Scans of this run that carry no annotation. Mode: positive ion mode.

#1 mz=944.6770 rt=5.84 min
165.086|15 188.132|27
253.192|30 379.341|23
394.200|12 435.076|12
457.051|12 475.318|18
483.304|100 483.336|30
484.300|34 494.259|20
505.287|20 549.357|13
566.188|12 602.328|14
613.263|17 651.250|19
682.245|17 690.409|20
926.496|18 944.666|27

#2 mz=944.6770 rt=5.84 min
109.101|44 173.131|39
197.122|57 207.125|61
217.196|48 218.059|43
253.194|51 257.157|41
294.065|41 379.334|75
418.246|39 435.213|43
481.288|86 483.313|100
485.304|46 496.290|44
571.191|43 606.130|42
814.563|39 852.334|38
909.359|71 925.661|39

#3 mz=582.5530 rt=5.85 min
184.170|100 185.173|11
382.368|9 564.546|6
565.532|13

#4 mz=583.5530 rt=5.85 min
184.170|100 185.173|10
382.368|9 564.546|4
565.532|10 566.534|4

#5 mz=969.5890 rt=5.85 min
226.144|12 573.288|87
574.284|11 575.300|26
767.419|41 768.416|21
801.423|100 802.426|32
803.440|44 804.447|11
855.434|70 856.437|34
909.515|19 910.514|20
911.535|15

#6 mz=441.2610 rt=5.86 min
97.066|6 109.066|4
186.185|4 227.155|7
247.181|3 315.230|7
381.352|11 395.292|4
397.313|3 399.363|100
400.367|42 401.366|5
423.259|7 423.287|5
425.339|4

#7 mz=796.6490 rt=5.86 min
236.150|12 480.370|25
481.369|6 498.379|100
499.384|28 500.391|9

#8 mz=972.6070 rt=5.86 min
93.078|13 226.122|19
349.284|14 369.220|14
371.161|18 377.314|13
414.212|15 535.383|14
537.330|14 574.280|24
575.298|100 701.619|14
743.408|19 767.411|26
803.438|94 804.440|39
856.841|16 857.436|28
911.529|32 942.628|26
953.476|17 970.547|74

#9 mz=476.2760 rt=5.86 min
182.046|34 274.254|28
291.208|25 321.184|100
323.195|36 371.215|33
397.187|52 403.341|95
417.263|29 428.281|62
429.280|34 429.317|29
430.312|32 440.283|27
447.296|25 447.328|73
448.330|58 457.302|54
458.291|47 458.321|36
459.301|24 460.298|25

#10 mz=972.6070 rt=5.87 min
226.145|23 227.144|15
304.043|11 377.317|14
414.052|16 459.161|12
471.674|16 505.303|20
574.289|15 575.302|100
580.154|13 675.427|11
702.494|11 724.553|14
727.354|13 802.438|11
803.438|39 804.443|19
918.458|13 946.260|17
970.521|25 970.560|20

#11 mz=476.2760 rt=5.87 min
170.993|34 277.196|24
321.174|22 321.188|65
323.194|23 330.167|23
371.214|30 397.129|26
397.190|90 403.334|87
417.255|23 422.263|22
428.285|41 429.282|30
429.318|40 434.327|22
437.320|22 447.321|100
457.309|30 458.288|45
458.327|22 476.279|35

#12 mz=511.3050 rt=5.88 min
381.253|91 479.277|53
493.307|100

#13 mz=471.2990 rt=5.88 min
99.056|14 142.086|12
159.058|17 184.097|15
243.115|20 261.127|100
262.130|15 369.260|8
430.219|10 431.307|21
433.326|18

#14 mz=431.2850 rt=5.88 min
253.160|7 271.169|11
289.181|6 367.299|6
369.314|5 371.296|18
372.289|8 395.294|51
396.298|13 397.300|3
413.304|100 414.308|27
415.310|4

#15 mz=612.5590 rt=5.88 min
200.166|2 207.030|5
223.066|4 266.999|3
281.050|27 282.053|7
283.049|5 297.085|2
355.066|16 356.062|3
356.080|2 357.070|4
442.273|5 570.269|2
571.258|3 571.286|3
571.324|2 572.525|4
573.303|5 574.298|2
595.390|2 612.567|100

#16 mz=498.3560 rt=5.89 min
236.149|89 237.152|12
371.221|8 397.381|9
423.289|6 439.310|6
454.363|9 459.253|11
461.266|6 461.326|10
465.308|6 479.310|27
479.332|8 480.283|7
480.320|10 480.369|100
481.289|8 481.318|5
481.371|26 482.380|28
483.319|5 483.381|8

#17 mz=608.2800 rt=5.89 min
254.081|18 256.089|18
300.154|16 312.235|25
552.236|24 558.277|38
565.243|16 566.252|17
567.254|80 567.284|41
568.257|35 568.326|20
569.260|58 569.337|19
570.259|28 575.248|24
575.300|100 576.284|17
576.320|51 591.318|15
606.484|65 608.275|30

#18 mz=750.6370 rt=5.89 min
116.062|6 116.072|12
236.152|9 260.246|8
272.054|9 337.259|6
337.280|12 413.213|6
470.386|26 471.378|6
480.364|6 486.324|6
486.353|11 487.344|7
488.395|100 489.402|16
498.381|39 619.385|16
620.394|7 709.359|7
710.368|55 711.363|18

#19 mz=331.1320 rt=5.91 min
129.987|13 151.001|14
157.064|13 176.001|12
197.009|22 199.021|14
207.028|14 220.006|15
225.156|12 271.061|12
289.089|25 290.082|19
290.098|13 292.942|13
303.049|100 304.050|16
306.256|12 314.131|12
315.195|12 316.016|15
326.812|14 331.136|17

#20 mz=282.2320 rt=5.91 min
143.085|57 183.122|52
223.150|63 225.132|75
237.165|47 243.019|45
265.157|100 267.000|96
267.175|95

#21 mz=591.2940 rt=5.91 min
254.076|9 270.148|12
283.119|10 284.124|25
285.130|11 297.132|19
298.142|55 299.147|30
300.160|9 394.199|11
408.214|41 432.087|9
505.229|9 506.127|14
523.238|31 524.242|9
559.276|100 560.279|32
561.291|35 572.278|9
573.295|51 574.296|24

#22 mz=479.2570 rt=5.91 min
293.109|7 337.278|8
353.211|38 355.224|84
371.221|100 372.220|27
381.244|18 437.268|18
437.306|16 438.309|9
439.262|9 439.305|8
439.329|7 440.276|23
441.249|9 445.266|10
447.250|22 461.309|18
463.285|23 463.325|8
464.283|8

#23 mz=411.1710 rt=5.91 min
170.995|4 185.015|3
228.999|4 231.013|4
243.017|5 245.036|6
257.030|8 271.049|3
326.964|4 329.152|4
329.177|7 330.161|5
331.172|100 332.175|31
333.176|4 337.168|5
338.173|10 339.180|5
340.171|4 371.168|4
392.304|6 409.178|7

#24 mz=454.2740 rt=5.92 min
147.116|17 199.110|18
273.162|100 281.146|25
329.172|25 367.265|22
405.277|18 412.208|38
413.183|22 413.209|41
413.267|18 414.236|23
414.272|22 414.313|27
415.238|50 415.296|34
415.322|46 417.070|17
423.290|81 424.294|30
425.300|18 437.304|34

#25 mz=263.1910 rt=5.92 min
95.084|9 183.119|8
195.117|57 197.132|9
205.093|12 205.104|9
207.031|18 207.117|18
209.130|14 219.114|10
221.134|23 223.109|10
223.143|10 225.036|9
235.111|8 235.148|20
237.164|10 245.224|22
247.140|12 247.152|24
248.153|11 249.164|100

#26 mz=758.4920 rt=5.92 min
81.071|4 184.071|4
220.053|6 234.069|7
263.070|6 281.053|6
289.085|4 318.302|4
328.145|5 329.150|4
330.165|46 331.171|100
332.174|38 333.168|16
337.276|3 344.186|3
374.192|13 404.201|48
405.203|18 459.152|4
496.247|8 740.433|4

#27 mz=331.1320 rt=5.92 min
124.987|29 136.990|26
149.102|26 156.982|22
170.997|100 178.060|27
182.993|25 185.013|86
197.012|52 223.023|35
225.041|42 235.100|22
245.112|48 249.041|22
249.996|24 251.028|30
253.197|23 279.090|70
289.088|48 289.179|23
303.059|84 304.137|22

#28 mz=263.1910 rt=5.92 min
81.070|10 157.102|14
183.113|11 193.099|15
195.117|86 205.100|9
207.034|13 209.132|30
219.114|18 221.129|10
223.024|9 223.113|10
223.145|14 225.043|22
232.124|11 233.136|17
237.162|9 245.231|11
247.145|35 248.157|10
249.164|100 250.135|12

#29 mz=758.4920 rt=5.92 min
184.075|28 225.042|12
234.072|20 265.070|14
281.046|16 300.289|24
318.282|13 318.299|20
330.162|65 331.172|100
332.163|13 332.180|25
355.073|29 404.200|68
405.200|20 429.086|12
629.479|11 695.482|15
725.441|13 739.541|19
741.406|18 742.520|16

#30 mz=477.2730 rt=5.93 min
371.216|100

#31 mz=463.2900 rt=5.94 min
281.153|14 300.163|12
307.266|11 313.143|30
325.147|9 339.158|100
340.161|33 341.172|11
384.175|74 393.277|9
402.191|10 407.293|40
418.331|38 421.273|11
423.287|27 425.202|16
435.291|23 445.277|11
445.307|19 447.291|18
447.334|9 452.290|11

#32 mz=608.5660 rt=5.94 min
210.185|4 211.189|1
355.071|1 420.311|1
552.237|3 553.243|1
554.235|1 565.250|1
567.259|3 568.266|1
569.256|1 569.343|2
570.346|1 575.309|1
576.312|1 591.560|1
608.573|100

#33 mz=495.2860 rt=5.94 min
184.072|5 236.149|57
355.227|7 385.236|6
433.303|5 437.314|9
447.333|4 453.303|7
453.344|10 455.278|8
463.281|11 464.291|6
464.321|4 465.295|21
466.294|7 477.294|18
478.301|8 478.355|8
479.272|9 479.317|5
480.295|5 480.368|100

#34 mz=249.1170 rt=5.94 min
157.104|17 181.103|14
191.001|27 192.981|100
193.103|32 193.980|13
195.117|35 207.033|62
207.117|93 208.031|21
208.121|29 209.014|26
209.128|21 210.013|16
210.992|37 219.117|25
220.123|25 221.130|19
233.129|24 234.139|37
235.146|31 237.166|11

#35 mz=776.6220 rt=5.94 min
136.062|11 184.071|9
235.079|9 268.101|12
282.267|15 282.285|46
300.288|100 301.288|15
301.303|10 354.259|9
375.299|9 377.322|35
391.284|11 391.306|9
493.321|11 495.121|13
520.360|15 526.342|9
608.211|9 728.585|9
758.570|14 759.564|13

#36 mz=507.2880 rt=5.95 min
465.296|4 465.333|6
467.314|100 468.318|34
469.322|8

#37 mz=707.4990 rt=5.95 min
706.444|1 706.475|1
706.514|2 706.576|2
707.320|1 707.415|2
707.492|100 707.575|1

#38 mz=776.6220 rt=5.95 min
131.084|17 165.089|17
251.176|28 300.287|100
354.263|35 355.069|15
375.304|19 397.096|18
400.051|23 419.081|16
431.299|16 460.296|15
485.145|16 504.332|19
592.361|23 615.350|18
667.543|15 715.410|16
728.583|16 737.435|17
758.469|17 759.573|17

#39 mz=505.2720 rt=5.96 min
445.267|4 447.280|3
463.282|19 464.283|6
465.298|43 465.396|3
466.300|11 467.312|100
468.317|3

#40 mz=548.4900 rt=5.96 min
133.102|5 171.079|5
180.104|4 197.116|8
259.241|23 272.256|14
276.269|61 277.269|13
294.279|19 319.189|5
368.316|5 374.259|34
374.760|9 437.241|4
489.382|5 506.295|23
507.307|100 508.311|34
509.295|7 509.325|17
530.497|13 531.493|7

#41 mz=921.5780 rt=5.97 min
170.997|6 185.013|5
215.022|6 229.037|8
231.020|7 243.017|14
257.032|15 285.062|6
299.075|5 313.094|8
315.090|4 337.172|6
339.190|6 383.207|25
385.209|5 409.189|14
411.203|100 412.207|26
413.199|40 414.193|4
554.233|4 567.251|6

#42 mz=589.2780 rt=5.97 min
270.144|7 282.111|19
283.116|21 284.125|24
296.123|7 297.134|12
298.140|25 299.147|11
392.183|21 393.184|7
394.198|12 406.199|8
408.217|9 445.207|6
514.256|9 516.272|6
521.225|10 523.243|8
557.262|100 558.265|36
559.275|89 560.281|26

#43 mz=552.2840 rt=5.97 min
131.001|7 166.087|6
170.151|7 180.100|16
197.120|17 243.144|9
276.163|6 319.194|32
337.278|7 343.202|11
374.257|100 374.759|56
375.261|16 395.224|5
439.260|8 489.383|17
507.312|5 510.321|10
511.304|19 511.336|11
511.363|7 523.302|6

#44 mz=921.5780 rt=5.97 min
153.019|7 170.995|10
185.011|14 215.022|8
229.034|6 243.013|17
243.052|7 257.032|13
259.026|7 271.054|7
299.082|6 313.093|20
337.166|11 339.179|10
355.146|9 383.210|30
409.188|19 411.204|100
412.201|28 413.200|37
414.198|7 637.112|6

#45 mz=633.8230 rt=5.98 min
123.118|19 127.113|22
133.102|39 151.111|29
176.969|18 180.137|43
226.144|100 227.150|19
239.082|69 244.153|71
279.002|93 319.069|33
321.072|20 337.238|61
338.246|34 353.228|19
353.254|21 354.233|64
486.198|25 592.310|46
593.318|33 614.437|20

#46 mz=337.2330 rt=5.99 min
69.068|37 81.071|67
97.099|33 105.068|40
107.083|31 121.099|38
147.117|42 159.121|36
175.108|32 175.145|53
185.007|30 211.146|56
234.112|37 239.131|34
245.227|35 263.239|100
264.244|36 281.044|46
295.069|36 297.096|46
299.156|45

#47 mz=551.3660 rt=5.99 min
140.108|8 170.154|12
180.101|16 276.161|8
316.156|9 374.260|10
431.292|14 437.249|9
441.284|29 442.289|10
449.303|22 450.300|10
489.384|21 509.322|100
510.300|9 510.327|21
511.300|24 511.337|32
512.305|12 512.353|8
521.283|10 551.365|27

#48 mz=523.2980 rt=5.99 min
89.060|12 133.088|19
177.113|5 239.151|5
327.201|22 345.276|12
346.788|5 368.353|17
481.289|37 481.337|10
481.367|7 482.296|16
482.318|6 483.241|6
483.306|36 484.234|5
484.317|9 485.244|6
485.284|5 491.322|6
492.309|5 523.293|100

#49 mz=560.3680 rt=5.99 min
284.128|13 285.132|15
288.070|13 298.151|13
306.276|13 332.087|26
361.240|11 464.057|13
475.003|15 492.250|12
503.275|15 518.307|14
519.255|11 519.302|33
521.288|100 521.342|27
522.246|16 522.289|26
523.308|40 530.323|15
531.345|12 560.366|51

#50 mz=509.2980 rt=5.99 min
194.991|9 195.003|8
283.178|10 345.275|41
345.778|35 364.256|14
431.299|21 449.303|24
451.303|8 467.253|9
467.313|100 468.274|8
468.313|34 468.342|15
469.283|11 469.315|39
469.339|13 470.337|13
477.302|10 479.312|18
493.337|16 494.336|9

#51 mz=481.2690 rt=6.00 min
89.060|67 133.085|93
134.092|13 177.111|40
200.130|14 239.148|13
283.175|100 341.238|15
355.217|13 417.250|13
420.306|15 439.264|16
439.287|21 441.198|19
441.221|25 441.245|20
441.306|12 443.208|23
448.309|15 463.308|13
464.335|28 465.323|15

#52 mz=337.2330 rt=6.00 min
161.096|26 185.095|37
226.174|23 250.086|22
251.040|25 253.040|40
263.230|27 295.069|64
296.165|23 297.066|28
297.081|37 297.134|49
298.081|100 298.136|38
309.158|33 318.076|36
320.051|33 325.070|22

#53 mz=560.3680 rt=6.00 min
250.123|7 262.221|10
264.259|8 285.097|7
332.081|14 338.302|8
345.287|8 357.124|7
385.777|9 462.084|9
471.271|9 476.233|7
478.189|8 503.276|15
520.243|9 521.285|25
521.316|9 523.297|13
530.330|11 531.282|10
544.484|8 560.373|100

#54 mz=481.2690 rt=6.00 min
89.062|84 133.086|100
177.112|30 239.141|27
283.179|73 355.189|27
355.221|28 420.309|26
423.293|23 439.274|45
439.306|34 440.288|28
441.215|28 441.246|47
441.285|28 443.253|37
448.319|24 464.297|21
464.346|22 465.289|25
465.344|28 466.336|41

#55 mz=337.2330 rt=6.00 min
107.116|27 185.015|23
227.141|23 234.118|43
241.181|34 251.046|26
277.055|24 278.103|27
293.193|29 295.063|30
295.149|48 295.210|26
296.123|31 297.073|36
298.084|100 318.086|23
319.204|33 323.074|26

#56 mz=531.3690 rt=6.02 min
259.242|16 260.246|4
276.269|100 277.272|22
493.329|35

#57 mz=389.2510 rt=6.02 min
211.148|6 265.156|7
266.162|7 306.279|17
321.220|6 328.262|19
329.255|7 358.274|100
359.279|24 371.272|6
373.290|7

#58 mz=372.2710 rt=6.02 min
209.130|8 221.132|11
223.151|7 249.164|33
250.167|9 251.182|11
266.999|55 267.999|19
268.995|8 306.280|23
312.286|54 313.292|13
331.169|44 331.182|19
331.225|14 332.178|14
332.313|44 333.302|8
335.161|15 355.070|100
356.071|39 357.064|25

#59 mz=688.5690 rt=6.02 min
177.113|1 184.072|3
194.043|4 248.096|1
264.086|7 328.148|1
351.254|2 374.090|5
375.098|6 376.088|1
514.269|1 528.410|1
543.367|1 563.444|1
602.253|1 608.380|1
624.417|1 630.411|1
670.342|1 671.394|1
686.556|1 688.566|100

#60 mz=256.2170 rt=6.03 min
88.075|39 121.101|23
133.103|31 159.117|27
163.150|25 166.068|28
173.131|55 175.997|38
178.000|27 199.151|23
200.068|23 201.130|29
218.099|24 219.057|42
223.106|31 229.099|27
229.168|30 232.059|59
240.055|33 241.189|26
256.213|100

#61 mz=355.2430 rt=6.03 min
122.036|3 137.060|54
138.063|5 151.039|25
171.044|14 175.077|7
203.070|10 249.091|11
254.869|5 266.993|6
267.004|8 267.099|5
277.086|11 327.122|100
328.126|24 329.131|4
340.266|17 341.018|4

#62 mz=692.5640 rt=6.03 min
135.116|1 194.047|2
264.085|6 265.087|2
316.154|2 361.292|1
377.093|1 377.317|1
381.260|1 407.318|1
458.233|1 525.353|1
631.397|1 631.443|1
652.409|1 660.434|1
673.414|1 674.401|1
675.392|1 675.484|1
690.575|1 692.558|100

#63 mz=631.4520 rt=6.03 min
239.078|2 256.081|6
259.080|1 300.288|2
318.303|6 319.220|2
319.308|1 335.218|2
337.235|9 338.240|2
353.231|13 354.232|4
355.239|1 589.502|8
590.491|3 591.318|2
592.299|2 600.257|3
613.439|3 615.457|1
629.428|1 631.455|100

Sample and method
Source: Lecanicillium psalliotae
Acquired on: Xevo TQ MS
Medium: oats
Strain: H35
Project: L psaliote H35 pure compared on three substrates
